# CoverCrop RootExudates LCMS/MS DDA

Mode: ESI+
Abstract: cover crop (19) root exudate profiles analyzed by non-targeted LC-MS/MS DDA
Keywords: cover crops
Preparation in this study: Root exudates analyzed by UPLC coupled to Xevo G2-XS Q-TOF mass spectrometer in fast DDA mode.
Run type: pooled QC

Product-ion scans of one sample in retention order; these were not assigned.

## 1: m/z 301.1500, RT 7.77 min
88.0752 14
106.0861 29
109.1015 50
131.0860 100
133.0649 21
143.0857 19
147.0820 9
173.0945 10
255.1763 30
284.2952 65

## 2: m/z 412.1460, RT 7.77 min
297.0379 4
371.1793 2
380.1468 100
381.1510 14

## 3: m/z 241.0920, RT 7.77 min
91.0557 45
128.0615 44
129.0763 28
143.0816 26
143.0887 27
165.0702 19
171.0796 31
185.1252 100
185.1413 20
186.0968 16

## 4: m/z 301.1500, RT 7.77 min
88.0764 29
102.0919 16
106.0867 41
109.1009 45
131.0854 65
133.0629 15
143.0869 14
255.1734 16
258.2809 15
284.2960 100

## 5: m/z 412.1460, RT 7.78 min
380.1468 100
381.1474 14
381.1648 5

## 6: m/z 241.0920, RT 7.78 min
91.0492 45
91.0557 85
95.0895 48
107.0842 66
107.0918 40
128.0636 43
129.0739 46
143.0838 46
185.1219 100
185.1313 54

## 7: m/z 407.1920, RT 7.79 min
187.0759 43
188.0829 7
215.0704 74
216.0779 7
219.1031 13
238.1799 7
247.0977 100
248.0992 17
372.1785 10
372.1992 10

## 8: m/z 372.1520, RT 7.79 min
135.0806 47
159.0828 49
187.0759 100
188.0857 37
215.0681 20
219.1006 19
247.0965 45
289.1927 18
290.0990 23
290.1133 18

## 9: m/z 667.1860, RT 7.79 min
149.0244 16
215.0911 69
247.0628 15
265.1077 100
266.1204 13
443.1417 17
453.1080 59
453.1249 63
454.1232 32
522.1955 15

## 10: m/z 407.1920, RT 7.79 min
159.0823 8
187.0697 13
187.0807 19
215.0727 52
219.1078 15
238.1812 12
247.0983 100
248.0997 9
248.1089 7
407.1965 7

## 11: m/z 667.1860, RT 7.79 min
149.0254 17
207.0631 16
215.0883 17
215.0989 18
265.1018 40
265.1166 48
266.1111 12
453.1162 100
453.1363 19
454.1158 19

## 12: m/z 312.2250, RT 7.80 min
100.1126 7
107.0847 5
110.1003 7
121.0993 6
149.1336 15
166.1599 100
167.1617 9
194.1540 71
195.1570 6
256.2033 5

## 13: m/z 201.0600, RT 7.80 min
115.0553 51
127.0559 33
128.0618 40
129.0685 61
141.0702 15
142.0784 17
153.0716 100
154.0757 33
154.0829 18
155.0850 99

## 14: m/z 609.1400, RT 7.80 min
179.0299 59
179.0426 10
207.0652 13
229.0495 13
265.1085 100
266.1161 14
368.1243 4
471.1660 34
472.1699 8
493.1437 5

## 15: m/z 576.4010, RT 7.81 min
207.1220 69
239.1044 46
319.1379 47
413.2064 100
428.1492 39
439.3148 55
488.2945 71
489.2615 44
505.3299 62
559.3997 47

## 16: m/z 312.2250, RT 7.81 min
83.0877 9
149.1330 18
166.1593 100
166.1701 16
167.1585 9
194.1516 25
194.1599 19
195.1564 9
268.2648 15
285.1439 7

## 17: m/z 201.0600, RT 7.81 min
91.0550 15
115.0532 30
127.0517 19
128.0641 53
129.0713 69
141.0703 13
142.0782 18
153.0702 82
154.0777 31
155.0854 100

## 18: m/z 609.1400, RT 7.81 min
179.0277 41
179.0370 54
207.0621 10
229.0536 8
265.1078 100
355.0823 7
385.0947 10
413.1221 7
471.1645 41
472.1628 10

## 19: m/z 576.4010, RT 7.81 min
124.0770 63
265.1465 63
298.2573 86
303.2229 90
365.2084 64
415.3915 72
432.7882 62
505.3415 100
517.3000 59
533.2291 59

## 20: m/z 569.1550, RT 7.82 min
99.0085 18
149.0239 100
157.0468 19
189.0567 36
207.0637 62
297.0509 19
355.0814 80
511.1357 27
511.1647 20
569.1529 18

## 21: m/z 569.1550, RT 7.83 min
149.0233 100
157.0497 41
189.0606 40
207.0637 37
355.0818 80
356.0977 17
395.1155 17
413.1236 25
505.3726 21
569.1621 21

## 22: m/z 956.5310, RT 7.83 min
141.0213 7
159.0317 9
177.0391 7
317.0569 6
335.0615 13
353.0731 57
354.0786 5
423.3621 100
424.3642 25
424.3835 6

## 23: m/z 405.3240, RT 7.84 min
95.0851 42
107.0858 49
135.1158 32
145.1107 33
187.1508 36
199.1483 63
201.1637 73
215.1824 100
255.2073 39
267.2133 57

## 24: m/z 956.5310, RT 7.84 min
141.0175 5
159.0325 6
177.0444 5
261.0616 5
317.0484 13
323.1005 8
335.0663 11
353.0724 63
423.3616 100
424.3701 20

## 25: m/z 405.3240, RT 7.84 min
133.1035 38
159.1176 54
173.1403 33
187.1502 54
191.1861 44
199.1565 65
201.1596 47
215.1782 100
225.1717 31
309.2668 33

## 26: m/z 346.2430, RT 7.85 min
134.0607 76
135.0444 35
190.1219 34
190.1352 36
216.1390 82
246.1865 100
247.1697 65
272.2099 41
284.2928 46
328.2688 65

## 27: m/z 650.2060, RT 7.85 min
229.0504 19
328.1005 6
476.2632 6
479.1311 27
481.2710 6
551.1181 100
552.1188 28
607.3573 7
610.1028 6
615.6010 6

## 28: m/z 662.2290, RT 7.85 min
149.0218 11
149.0329 12
207.0655 38
215.0911 100
216.0910 9
265.0998 26
265.1103 80
266.1129 10
413.1234 8
421.1515 10

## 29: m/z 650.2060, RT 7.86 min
79.0613 5
229.0467 17
477.1909 8
479.1273 13
482.9423 10
540.8362 6
551.1161 100
552.1182 18
621.8602 6
632.3335 8

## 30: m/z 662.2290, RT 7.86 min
149.0276 8
207.0656 44
215.0927 100
265.1098 87
266.1103 12
421.1458 10
421.1620 13
489.3032 8
587.2164 9
662.2341 30
